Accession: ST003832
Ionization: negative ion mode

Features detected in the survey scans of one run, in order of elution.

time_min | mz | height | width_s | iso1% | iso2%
7.45 | 495.081 | 3.8e4 | 11 | - | -
7.47 | 532.121 | 7.7e4 | 12 | - | -
7.48 | 215.020 | 1.8e5 | 18 | - | -
7.48 | 272.042 | 1.1e5 | 24 | - | -
7.48 | 478.103 | 1.0e5 | 18 | - | -
7.48 | 530.121 | 8.4e4 | 15 | - | -
7.48 | 261.048 | 5.7e4 | 18 | - | -
7.48 | 187.098 | 5.2e4 | 20 | - | -
7.48 | 345.084 | 4.8e4 | 19 | - | -
7.50 | 479.086 | 5.1e5 | 23 | - | -
7.50 | 531.117 | 3.5e5 | 15 | - | -
7.50 | 265.057 | 2.8e5 | 18 | - | -
7.50 | 469.085 | 1.6e5 | 24 | - | -
7.50 | 478.088 | 1.3e5 | 21 | - | -
7.50 | 449.075 | 1.2e5 | 21 | - | -
7.50 | 306.036 | 8.9e4 | 15 | - | -
7.50 | 191.030 | 7.4e4 | 15 | - | -
7.50 | 431.065 | 5.5e4 | 24 | - | -
7.53 | 141.020 | 1.4e5 | 45 | - | -
7.53 | 784.157 | 1.2e5 | 15 | - | -
7.53 | 153.020 | 1.0e5 | 24 | - | -
7.55 | 201.041 | 1.8e5 | 42 | - | -
7.55 | 220.036 | 1.2e5 | 9 | - | -
7.55 | 471.101 | 9.8e4 | 26 | - | -
7.55 | 87.045 | 6.1e4 | 47 | - | -
7.55 | 261.074 | 5.6e4 | 9 | - | -
7.55 | 90.028 | 5.2e4 | 6 | - | -
7.55 | 291.054 | 4.3e4 | 11 | - | -
7.57 | 487.095 | 2.1e5 | 27 | 28 | -
7.57 | 263.066 | 1.4e5 | 17 | - | -
7.57 | 502.106 | 4.2e4 | 23 | - | -
7.58 | 243.052 | 1.7e5 | 21 | - | -
7.58 | 374.079 | 1.6e5 | 16 | - | -
7.58 | 113.024 | 1.3e5 | 35 | - | -
7.58 | 279.037 | 1.0e5 | 17 | - | -
7.58 | 505.105 | 9.8e4 | 20 | 27 | -
7.58 | 392.064 | 9.0e4 | 35 | - | -
7.58 | 145.021 | 7.9e4 | 6 | - | -
7.58 | 128.983 | 6.7e4 | 28 | - | -
7.58 | 492.081 | 4.0e4 | 21 | - | -
7.58 | 443.014 | 4.0e4 | 32 | - | -
7.58 | 337.059 | 3.9e4 | 12 | - | -
7.60 | 475.090 | 3.4e5 | 20 | - | -
7.60 | 276.042 | 7.1e4 | 20 | - | -
7.60 | 297.047 | 3.3e5 | 14 | 14 | -
7.60 | 106.023 | 2.6e5 | 18 | - | -
7.60 | 304.037 | 2.1e5 | 18 | - | -
7.60 | 259.047 | 2.1e5 | 29 | - | -
7.60 | 320.063 | 1.4e5 | 24 | - | -
7.60 | 208.035 | 1.3e5 | 23 | - | -
7.60 | 147.019 | 1.3e5 | 52 | - | -
7.60 | 204.088 | 1.2e5 | 15 | - | -
7.60 | 293.033 | 1.0e5 | 15 | - | -
7.60 | 145.009 | 8.8e4 | 11 | - | -
7.60 | 105.023 | 6.6e4 | 11 | - | -
7.60 | 129.015 | 5.7e4 | 8 | - | -
7.60 | 438.052 | 5.3e4 | 18 | 17 | -
7.60 | 258.031 | 4.6e4 | 11 | - | -
7.60 | 253.003 | 4.6e4 | 9 | - | -
7.60 | 354.015 | 4.1e4 | 12 | - | -
7.60 | 250.046 | 3.9e4 | 11 | - | -
7.63 | 218.036 | 3.7e5 | 12 | - | -
7.63 | 352.053 | 1.3e5 | 20 | - | -
7.63 | 228.013 | 9.0e4 | 21 | - | -
7.63 | 107.024 | 6.7e4 | 15 | - | -
7.63 | 399.062 | 6.7e4 | 17 | - | -
7.63 | 105.016 | 6.2e4 | 17 | - | -
7.63 | 420.041 | 6.2e4 | 23 | - | -
7.63 | 392.049 | 5.8e4 | 28 | - | -
7.63 | 211.035 | 5.2e4 | 8 | - | -
7.63 | 112.041 | 4.2e4 | 15 | - | -
7.63 | 440.015 | 4.2e4 | 18 | - | -
7.63 | 199.026 | 4.2e4 | 8 | - | -
7.65 | 432.060 | 4.1e4 | 14 | - | -
7.65 | 249.043 | 4.3e5 | 18 | - | -
7.65 | 319.048 | 3.6e5 | 14 | - | -
7.65 | 405.061 | 1.7e5 | 21 | 26 | -
7.65 | 259.027 | 1.7e5 | 17 | - | -
7.65 | 135.945 | 1.4e5 | 49 | - | -
7.65 | 248.046 | 1.2e5 | 15 | - | -
7.65 | 322.060 | 9.4e4 | 15 | - | -
7.65 | 304.049 | 8.8e4 | 21 | - | -
7.65 | 100.986 | 7.2e4 | 45 | - | -
7.65 | 217.047 | 6.3e4 | 11 | - | -
7.65 | 145.060 | 5.8e4 | 15 | - | -
7.65 | 290.033 | 4.6e4 | 9 | - | -
7.65 | 112.999 | 4.5e4 | 17 | - | -
7.65 | 105.048 | 4.5e4 | 11 | - | -
7.65 | 191.090 | 4.4e4 | 12 | - | -
7.68 | 144.031 | 3.6e5 | 54 | - | -
7.68 | 87.020 | 3.2e5 | 15 | - | -
7.68 | 189.052 | 7.3e4 | 49 | - | -
7.68 | 233.048 | 4.8e4 | 11 | - | -
7.70 | 424.054 | 5.0e5 | 20 | - | -
7.70 | 352.090 | 3.8e5 | 49 | - | -
7.70 | 277.038 | 2.9e5 | 20 | - | -
7.70 | 420.059 | 2.5e5 | 15 | - | -
7.70 | 321.048 | 2.0e5 | 23 | - | -
7.70 | 404.065 | 4.8e4 | 30 | - | -
7.70 | 145.009 | 1.0e5 | 20 | - | -
7.70 | 206.041 | 5.8e4 | 6 | - | -
7.70 | 157.051 | 4.9e4 | 11 | - | -
7.70 | 169.099 | 4.6e4 | 24 | - | -
7.73 | 144.007 | 5.1e5 | 41 | - | -
7.73 | 358.040 | 6.3e4 | 20 | - | -
7.73 | 295.068 | 6.1e4 | 14 | - | -
7.73 | 190.951 | 5.3e4 | 14 | - | -
7.75 | 398.059 | 3.7e5 | 23 | - | -
7.75 | 423.042 | 4.8e4 | 15 | - | -
7.75 | 425.058 | 2.1e5 | 20 | - | -
7.75 | 205.160 | 4.4e4 | 11 | - | -
7.75 | 364.070 | 4.0e4 | 14 | - | -
7.77 | 438.071 | 1.5e5 | 21 | 26 | 20
7.78 | 127.040 | 6.7e4 | 24 | - | -
7.80 | 112.988 | 5.5e5 | 5 | - | -
7.80 | 394.045 | 2.4e5 | 30 | - | -
7.80 | 439.090 | 2.2e5 | 36 | - | -
7.80 | 275.041 | 2.1e5 | 19 | - | -
7.80 | 416.070 | 1.6e5 | 20 | 14 | -
7.80 | 364.053 | 1.4e5 | 21 | - | -
7.80 | 360.039 | 1.0e5 | 31 | - | -
7.80 | 128.983 | 1.0e5 | 11 | - | -
7.80 | 145.021 | 8.9e4 | 14 | - | -
7.80 | 141.031 | 8.3e4 | 14 | - | -
7.80 | 426.058 | 7.6e4 | 35 | - | -
7.80 | 245.044 | 7.0e4 | 11 | - | -
7.80 | 336.058 | 6.4e4 | 15 | - | -
7.80 | 403.062 | 6.3e4 | 21 | - | -
7.80 | 153.031 | 5.6e4 | 12 | - | -
7.80 | 441.051 | 5.2e4 | 31 | - | -
7.80 | 293.998 | 4.1e4 | 6 | - | -
7.80 | 342.046 | 3.8e4 | 14 | - | -
7.83 | 422.076 | 2.5e5 | 37 | - | -
7.83 | 253.094 | 1.1e5 | 12 | - | -
7.83 | 145.061 | 6.3e4 | 18 | - | -
7.83 | 137.025 | 4.8e4 | 6 | - | -
7.85 | 272.089 | 1.3e5 | 14 | - | -
7.85 | 563.109 | 4.3e4 | 17 | - | -
7.85 | 191.011 | 9.2e4 | 18 | - | -
7.85 | 96.978 | 8.5e4 | 27 | - | -
7.88 | 330.048 | 5.3e5 | 26 | - | -
7.88 | 124.988 | 3.8e5 | 6 | - | -
7.88 | 376.101 | 2.2e5 | 18 | 17 | -
7.88 | 382.064 | 1.5e5 | 24 | - | -
7.88 | 308.063 | 1.0e5 | 14 | - | -
7.88 | 152.981 | 6.3e4 | 26 | - | -
7.88 | 390.983 | 5.3e4 | 15 | - | -
7.88 | 101.036 | 5.2e4 | 26 | - | -
7.88 | 402.030 | 4.2e4 | 18 | - | -
7.88 | 281.029 | 4.0e4 | 14 | - | -
7.90 | 128.983 | 4.0e5 | 6 | - | -
7.90 | 324.066 | 1.1e5 | 20 | - | -
7.90 | 229.036 | 6.7e4 | 17 | - | -
7.90 | 400.074 | 6.2e4 | 5 | - | -
7.90 | 276.073 | 6.1e4 | 33 | - | -
7.90 | 453.070 | 4.3e4 | 5 | - | -
7.93 | 112.988 | 4.6e5 | 7 | - | -
7.93 | 468.105 | 3.5e5 | 14 | - | -
7.93 | 386.035 | 1.7e5 | 15 | - | -
7.93 | 352.057 | 9.2e4 | 8 | - | -
7.93 | 331.051 | 8.6e4 | 23 | - | -
7.93 | 149.035 | 5.9e4 | 18 | - | -
7.93 | 305.016 | 5.8e4 | 41 | - | -
7.93 | 237.062 | 4.9e4 | 9 | - | -
7.93 | 350.042 | 4.4e4 | 3 | - | -
7.93 | 366.040 | 4.1e4 | 10 | - | -
7.93 | 100.041 | 3.9e4 | 8 | - | -
7.95 | 173.000 | 4.8e5 | 15 | - | -
7.95 | 219.176 | 2.8e5 | 54 | 15 | -
7.95 | 291.036 | 1.2e5 | 41 | - | -
7.95 | 325.019 | 1.2e5 | 15 | - | -
7.95 | 80.965 | 9.1e4 | 40 | - | -
7.95 | 96.009 | 6.9e4 | 49 | - | -
7.95 | 159.067 | 5.6e4 | 9 | - | -
7.95 | 93.035 | 5.3e4 | 6 | - | -
7.95 | 543.012 | 4.8e4 | 13 | - | -
7.95 | 341.037 | 4.4e4 | 12 | - | -
7.95 | 383.067 | 3.8e4 | 19 | - | -
7.97 | 426.071 | 1.5e5 | 22 | - | -
7.98 | 218.031 | 4.0e5 | 49 | - | -
7.98 | 371.048 | 3.2e5 | 16 | - | -
7.98 | 419.069 | 2.6e5 | 27 | 19 | -
7.98 | 88.988 | 2.3e5 | 42 | - | -
7.98 | 427.055 | 2.1e5 | 22 | - | -
7.98 | 127.999 | 2.1e5 | 48 | - | -
7.98 | 72.993 | 1.9e5 | 15 | - | -
7.98 | 179.020 | 1.6e5 | 27 | - | -
7.98 | 389.057 | 1.4e5 | 13 | - | -
7.98 | 100.988 | 1.3e5 | 12 | - | -
7.98 | 392.037 | 1.2e5 | 16 | - | -
7.98 | 335.027 | 1.1e5 | 15 | - | -
7.98 | 443.066 | 1.0e5 | 15 | - | -
7.98 | 351.022 | 9.8e4 | 18 | - | -
7.98 | 179.057 | 9.1e4 | 35 | - | -
7.98 | 286.026 | 9.0e4 | 15 | - | -
7.98 | 341.014 | 7.3e4 | 10 | 38 | 95
7.98 | 281.016 | 7.1e4 | 15 | - | -
7.98 | 144.968 | 6.5e4 | 47 | - | -
7.98 | 143.072 | 6.4e4 | 39 | - | -
7.98 | 96.970 | 6.2e4 | 29 | - | -
7.98 | 190.950 | 5.5e4 | 7 | - | -
7.98 | 137.941 | 5.3e4 | 33 | - | -
7.98 | 406.033 | 4.6e4 | 7 | - | -
7.98 | 264.161 | 4.5e4 | 10 | - | -
7.98 | 222.992 | 4.4e4 | 7 | - | -
7.98 | 326.022 | 4.4e4 | 12 | - | -
7.98 | 293.998 | 4.3e4 | 7 | - | -
7.98 | 364.119 | 4.2e4 | 7 | - | -
7.98 | 480.118 | 4.1e4 | 13 | - | -
8.00 | 378.038 | 7.4e4 | 15 | - | -
8.00 | 390.050 | 3.1e5 | 15 | 16 | -
8.00 | 164.981 | 2.3e5 | 16 | - | -
8.00 | 164.039 | 1.4e5 | 7 | - | -
8.00 | 217.017 | 1.1e5 | 22 | - | -
8.00 | 372.972 | 1.1e5 | 17 | - | -
8.00 | 88.012 | 8.2e4 | 10 | - | -
8.00 | 422.005 | 7.7e4 | 12 | - | -
8.00 | 384.983 | 7.6e4 | 13 | - | -
8.00 | 333.064 | 7.5e4 | 18 | - | -
8.00 | 356.016 | 7.3e4 | 10 | - | -
8.00 | 142.051 | 6.9e4 | 83 | - | -
8.00 | 313.005 | 6.7e4 | 12 | - | -
8.00 | 565.008 | 5.7e4 | 12 | - | -
8.00 | 191.089 | 4.9e4 | 18 | - | -
8.00 | 153.020 | 4.4e4 | 6 | - | -
8.00 | 527.107 | 4.3e4 | 10 | - | -
8.02 | 405.030 | 1.2e5 | 21 | - | -
8.03 | 204.016 | 4.2e5 | 15 | - | -
8.03 | 173.072 | 4.2e5 | 6 | - | -
8.03 | 287.022 | 3.9e5 | 13 | - | -
8.03 | 380.065 | 3.7e5 | 12 | - | -
8.03 | 148.034 | 3.1e5 | 55 | - | -
8.03 | 388.034 | 2.5e5 | 15 | 17 | -
8.03 | 210.034 | 2.1e5 | 43 | - | -
8.03 | 162.041 | 2.0e5 | 45 | - | -
8.03 | 160.026 | 1.9e5 | 22 | - | -
8.03 | 441.090 | 1.7e5 | 41 | - | -
8.03 | 170.994 | 1.5e5 | 18 | - | -
8.03 | 397.044 | 1.4e5 | 18 | - | -
8.03 | 387.019 | 1.3e5 | 15 | - | -
8.03 | 188.021 | 1.2e5 | 15 | - | -
8.03 | 387.038 | 1.2e5 | 15 | - | -
8.03 | 399.043 | 1.0e5 | 16 | - | -
8.03 | 125.992 | 1.0e5 | 13 | - | -
8.03 | 157.087 | 6.0e4 | 34 | - | -
8.03 | 467.086 | 5.6e4 | 13 | - | -
8.03 | 375.038 | 5.3e4 | 13 | - | -
8.03 | 172.002 | 5.1e4 | 7 | - | -
8.03 | 285.026 | 5.0e4 | 6 | - | -
8.03 | 410.084 | 4.8e4 | 7 | - | -
8.03 | 244.986 | 4.8e4 | 6 | - | -
8.03 | 331.068 | 4.6e4 | 6 | - | -
8.03 | 329.016 | 4.4e4 | 6 | - | -
8.03 | 374.055 | 4.4e4 | 4 | - | -
8.03 | 322.060 | 4.3e4 | 4 | - | -
8.03 | 423.006 | 4.3e4 | 4 | - | -
8.05 | 355.013 | 3.7e5 | 10 | - | -
8.05 | 433.081 | 3.5e5 | 9 | 21 | -
8.05 | 379.034 | 3.4e5 | 16 | 18 | 66
8.05 | 205.000 | 3.3e5 | 15 | - | -
8.05 | 380.053 | 3.3e5 | 12 | - | -
8.05 | 361.023 | 2.9e5 | 13 | 14 | -
8.05 | 207.015 | 2.7e5 | 18 | - | -
8.05 | 170.053 | 2.4e5 | 12 | - | -
8.05 | 372.027 | 2.2e5 | 10 | - | -
8.05 | 158.010 | 2.1e5 | 15 | - | -
8.05 | 277.057 | 1.9e5 | 25 | - | -
8.05 | 158.994 | 1.6e5 | 58 | - | -
8.05 | 370.012 | 1.6e5 | 6 | - | -
8.05 | 360.027 | 1.2e5 | 10 | - | -
8.05 | 321.028 | 1.1e5 | 13 | - | -
8.05 | 325.042 | 9.9e4 | 15 | - | -
8.05 | 185.112 | 8.9e4 | 36 | - | -
8.05 | 262.029 | 8.7e4 | 13 | - | -
8.05 | 131.035 | 8.5e4 | 36 | - | -
8.05 | 451.000 | 8.4e4 | 9 | - | -
8.05 | 143.005 | 7.5e4 | 6 | - | -
8.05 | 347.034 | 6.6e4 | 7 | - | -
8.05 | 345.011 | 6.2e4 | 13 | - | -
8.05 | 396.045 | 5.6e4 | 16 | - | -
8.05 | 344.043 | 5.1e4 | 9 | - | -
8.05 | 315.018 | 4.7e4 | 6 | - | -
8.05 | 425.039 | 4.6e4 | 7 | - | -
8.05 | 234.034 | 4.3e4 | 4 | - | -
8.05 | 420.119 | 4.3e4 | 9 | - | -
8.05 | 275.089 | 4.2e4 | 6 | - | -
8.05 | 377.018 | 4.1e4 | 6 | - | -
8.05 | 291.084 | 3.9e4 | 3 | - | -
8.07 | 403.557 | 1.9e5 | 11 | - | -
8.07 | 354.016 | 8.2e4 | 12 | - | -
8.08 | 112.988 | 4.1e5 | 6 | - | -
8.08 | 133.015 | 2.7e5 | 16 | - | -
8.08 | 350.073 | 1.8e5 | 16 | - | -
8.08 | 372.039 | 1.3e5 | 9 | - | -
8.08 | 406.994 | 1.3e5 | 13 | - | -
8.08 | 118.999 | 1.3e5 | 15 | - | -
8.08 | 129.031 | 1.1e5 | 60 | - | -
8.08 | 388.983 | 9.8e4 | 9 | - | -
8.08 | 327.018 | 8.5e4 | 13 | - | -
8.08 | 379.069 | 8.4e4 | 12 | - | -
8.08 | 425.004 | 8.4e4 | 15 | - | -
8.08 | 432.085 | 8.0e4 | 11 | - | -
8.08 | 407.029 | 7.8e4 | 16 | - | -
8.08 | 402.109 | 6.2e4 | 21 | - | -
8.08 | 189.052 | 6.1e4 | 7 | - | -
8.08 | 367.033 | 6.0e4 | 7 | - | -
8.08 | 288.026 | 5.9e4 | 4 | - | -
8.08 | 370.064 | 5.2e4 | 16 | - | -
8.08 | 292.068 | 5.2e4 | 4 | - | -
8.08 | 388.022 | 5.1e4 | 7 | - | -
8.08 | 346.060 | 4.1e4 | 7 | - | -
8.08 | 411.060 | 4.0e4 | 15 | - | -
8.08 | 544.014 | 4.0e4 | 4 | - | -
8.10 | 287.053 | 2.2e5 | 13 | - | -
8.10 | 362.055 | 2.0e5 | 11 | - | -
8.10 | 276.042 | 9.2e4 | 10 | - | -
8.10 | 348.039 | 7.3e4 | 13 | - | -
8.10 | 361.059 | 6.2e4 | 12 | - | -
8.10 | 332.032 | 4.2e4 | 13 | - | -
8.10 | 399.938 | 3.9e5 | 16 | 22 | -
8.10 | 353.038 | 3.3e5 | 12 | 14 | -
8.10 | 277.038 | 3.3e5 | 9 | - | -
8.10 | 373.063 | 3.0e5 | 12 | - | -
8.10 | 378.999 | 3.0e5 | 9 | 13 | -
8.10 | 359.024 | 2.6e5 | 9 | - | -
8.10 | 163.032 | 2.4e5 | 7 | - | -
8.10 | 808.125 | 2.0e5 | 13 | 31 | -
8.10 | 250.987 | 1.8e5 | 15 | - | -
8.10 | 163.018 | 1.7e5 | 9 | - | -
8.10 | 333.028 | 1.7e5 | 9 | - | -
8.10 | 573.956 | 1.5e5 | 10 | 17 | -
8.10 | 95.980 | 1.3e5 | 36 | - | -
8.10 | 132.031 | 1.3e5 | 13 | - | -
8.10 | 349.023 | 1.2e5 | 7 | - | -
8.10 | 365.054 | 1.1e5 | 6 | - | -
8.10 | 202.036 | 9.3e4 | 13 | - | -
8.10 | 181.072 | 9.2e4 | 9 | - | -
8.10 | 394.069 | 8.1e4 | 10 | - | -
8.10 | 366.074 | 8.0e4 | 9 | - | -
8.10 | 397.009 | 7.2e4 | 10 | - | -
8.10 | 456.976 | 6.6e4 | 9 | - | -
8.10 | 226.939 | 6.4e4 | 7 | - | -
8.10 | 423.041 | 6.2e4 | 19 | - | -
8.10 | 389.018 | 6.1e4 | 12 | - | -
8.10 | 417.949 | 6.1e4 | 6 | - | -
8.10 | 372.051 | 5.9e4 | 16 | - | -
8.10 | 254.698 | 5.3e4 | 7 | - | -
8.10 | 392.048 | 5.3e4 | 6 | - | -
8.10 | 301.038 | 5.2e4 | 4 | - | -
8.10 | 263.042 | 4.9e4 | 4 | - | -
8.10 | 241.218 | 4.7e4 | 15 | - | -
8.10 | 459.026 | 4.4e4 | 3 | - | -
8.10 | 397.064 | 4.4e4 | 10 | - | -
8.10 | 415.020 | 4.2e4 | 6 | - | -
8.10 | 404.559 | 4.2e4 | 9 | - | -
8.13 | 163.018 | 3.0e5 | 7 | - | -
8.13 | 163.079 | 1.6e5 | 7 | - | -
8.13 | 156.002 | 1.4e5 | 10 | - | -
8.13 | 212.021 | 1.1e5 | 9 | - | -
8.13 | 84.009 | 1.1e5 | 48 | - | -
8.13 | 323.028 | 9.2e4 | 6 | - | -
8.13 | 404.090 | 6.7e4 | 9 | - | -
8.13 | 384.098 | 6.5e4 | 16 | - | -
8.13 | 318.065 | 6.4e4 | 9 | - | -
8.13 | 267.073 | 6.0e4 | 4 | - | -
8.13 | 354.069 | 5.9e4 | 6 | - | -
8.13 | 408.083 | 5.1e4 | 12 | - | -
8.13 | 425.095 | 4.9e4 | 9 | - | -
8.13 | 325.096 | 4.8e4 | 6 | - | -
8.13 | 288.055 | 4.8e4 | 4 | - | -
8.13 | 442.091 | 4.3e4 | 39 | - | -
8.13 | 348.028 | 4.1e4 | 3 | - | -
8.13 | 410.062 | 3.9e4 | 4 | - | -
8.15 | 323.044 | 4.7e5 | 15 | 11 | -
8.15 | 367.070 | 2.8e5 | 7 | - | -
8.15 | 349.059 | 2.7e5 | 15 | - | -
8.15 | 405.086 | 2.5e5 | 16 | 19 | -
8.15 | 289.038 | 2.3e5 | 14 | 17 | -
8.15 | 337.059 | 2.2e5 | 7 | 20 | -
8.15 | 270.947 | 2.1e5 | 12 | - | -
8.15 | 272.944 | 2.0e5 | 10 | - | -
8.15 | 334.059 | 1.7e5 | 15 | 15 | -
8.15 | 248.047 | 1.6e5 | 7 | - | -
8.15 | 293.033 | 8.0e4 | 4 | - | -
8.15 | 291.054 | 7.8e4 | 9 | - | -
8.15 | 288.042 | 5.6e4 | 10 | - | -
8.15 | 339.075 | 4.7e5 | 6 | 11 | -
8.15 | 352.058 | 4.3e5 | 8 | - | -
8.15 | 351.004 | 3.2e5 | 9 | 16 | -
8.15 | 263.059 | 3.2e5 | 9 | - | -
8.15 | 135.070 | 3.0e5 | 6 | - | -
8.15 | 173.020 | 2.5e5 | 7 | - | -
8.15 | 331.030 | 2.2e5 | 7 | - | -
8.15 | 239.004 | 2.0e5 | 7 | - | -
8.15 | 322.048 | 1.7e5 | 9 | - | -
8.15 | 338.078 | 1.3e5 | 6 | - | -
8.15 | 343.032 | 1.2e5 | 15 | - | -
8.15 | 86.025 | 1.1e5 | 31 | - | -
8.15 | 428.981 | 1.0e5 | 6 | - | -
8.15 | 357.032 | 9.9e4 | 6 | - | -
